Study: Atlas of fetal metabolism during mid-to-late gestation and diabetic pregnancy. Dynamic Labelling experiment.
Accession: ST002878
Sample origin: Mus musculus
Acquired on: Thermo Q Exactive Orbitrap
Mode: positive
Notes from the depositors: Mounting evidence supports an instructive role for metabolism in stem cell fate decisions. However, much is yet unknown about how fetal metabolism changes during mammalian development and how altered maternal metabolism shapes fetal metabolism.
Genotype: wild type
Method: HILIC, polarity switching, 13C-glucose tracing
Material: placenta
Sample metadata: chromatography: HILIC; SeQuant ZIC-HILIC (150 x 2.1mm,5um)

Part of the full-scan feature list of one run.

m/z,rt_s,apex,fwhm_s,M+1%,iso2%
224.127,1307,3.8e3,23,-,-
126.066,1307,3.4e3,81,-,-
96.045,1307,3.3e3,26,-,-
212.086,1311,6.7e4,232,-,-
251.978,1311,8.9e3,278,-,-
334.910,1311,8.0e3,314,-,-
156.002,1311,7.3e3,206,-,-
294.930,1311,6.7e3,104,-,-
100.040,1311,6.6e3,442,-,-
216.095,1311,5.5e3,212,-,-
220.132,1311,3.2e3,33,-,-
212.084,1314,7.1e4,235,-,-
174.001,1314,5.9e4,340,-,-
145.019,1314,5.3e4,105,-,-
197.017,1314,5.1e4,363,-,-
241.154,1314,4.8e4,449,16,-
352.920,1314,3.0e4,416,-,-
311.944,1314,2.7e4,320,-,-
155.990,1314,2.3e4,281,-,-
273.959,1314,2.2e4,343,-,-
172.096,1314,1.2e4,555,-,-
293.933,1314,1.0e4,284,-,-
215.102,1314,7.6e3,264,-,-
312.943,1314,5.3e3,245,-,-
687.924,1314,4.8e3,281,-,-
238.935,1314,4.8e3,85,-,-
173.017,1314,4.5e3,153,-,-
175.000,1314,4.0e3,196,-,-
201.112,1314,3.9e3,75,-,-
199.000,1314,3.6e3,33,-,-
184.063,1314,3.4e3,98,-,-
398.873,1314,3.2e3,36,-,-
285.180,1314,3.1e3,39,-,-
228.006,1314,3.0e3,88,-,-
120.102,1317,5.3e4,173,6,-
274.993,1317,1.6e4,363,-,-
216.953,1317,7.7e3,219,-,-
212.117,1317,5.8e3,242,-,-
315.928,1317,3.6e3,82,-,-
140.082,1317,3.5e3,59,-,-
137.059,1317,3.1e3,49,-,-
170.092,1317,2.9e3,36,-,-
145.097,1317,2.8e3,46,-,-
156.974,1320,6.6e3,255,-,-
93.070,1320,3.7e3,140,-,-
141.054,1320,2.6e3,39,-,-
159.101,1320,2.5e3,20,-,-
569.954,1324,6.5e3,229,-,-
124.097,1324,4.4e3,134,-,-
199.096,1324,4.3e3,284,-,-
222.995,1324,4.3e3,229,-,-
213.112,1324,4.2e3,140,-,-
290.917,1324,4.1e3,238,-,-
168.102,1324,3.7e3,180,-,-
97.008,1324,3.4e3,33,-,-
97.076,1324,2.9e3,52,-,-
163.029,1327,3.4e4,317,-,-
139.029,1327,1.5e4,212,-,-
252.048,1327,1.2e4,406,-,-
318.938,1327,6.4e3,523,-,-
240.122,1327,4.2e3,190,-,-
534.840,1327,3.9e3,40,-,-
132.102,1327,3.7e3,52,-,-
225.184,1327,3.5e3,85,-,-
210.079,1327,3.1e3,13,-,-
165.127,1327,3.0e3,52,-,-
196.967,1330,2.8e4,403,-,-
180.002,1330,1.5e4,298,-,-
254.063,1330,9.9e3,291,-,-
194.098,1330,7.3e3,258,-,-
312.899,1330,6.8e3,406,-,-
354.034,1330,4.6e3,147,-,-
126.055,1330,4.1e3,16,-,-
276.932,1330,4.0e3,56,-,-
264.158,1330,3.9e3,193,-,-
151.086,1330,3.5e3,39,-,-
156.042,1330,3.4e3,62,-,-
178.986,1330,3.4e3,59,-,-
421.172,1330,3.0e3,39,-,-
102.013,1334,7.2e4,26,-,-
96.024,1334,1.8e4,274,-,-
250.994,1334,9.1e3,268,-,-
155.070,1334,8.1e3,951,-,-
360.901,1334,6.2e3,258,-,-
80.025,1334,5.9e3,545,-,-
115.050,1334,5.8e3,190,-,-
72.045,1334,5.3e3,363,-,-
354.209,1334,4.5e3,608,-,-
197.117,1334,4.4e3,69,-,-
322.904,1334,4.0e3,59,-,-
121.027,1334,4.0e3,69,-,-
452.319,1334,3.6e3,23,-,-
140.107,1334,3.5e3,16,-,-
210.113,1334,3.5e3,94,-,-
155.081,1334,3.4e3,111,-,-
298.922,1337,5.1e3,436,-,-
133.097,1337,3.2e3,39,-,-
98.072,1340,4.0e3,206,-,-
262.143,1340,3.6e3,43,-,-
256.165,1340,3.3e3,56,-,-
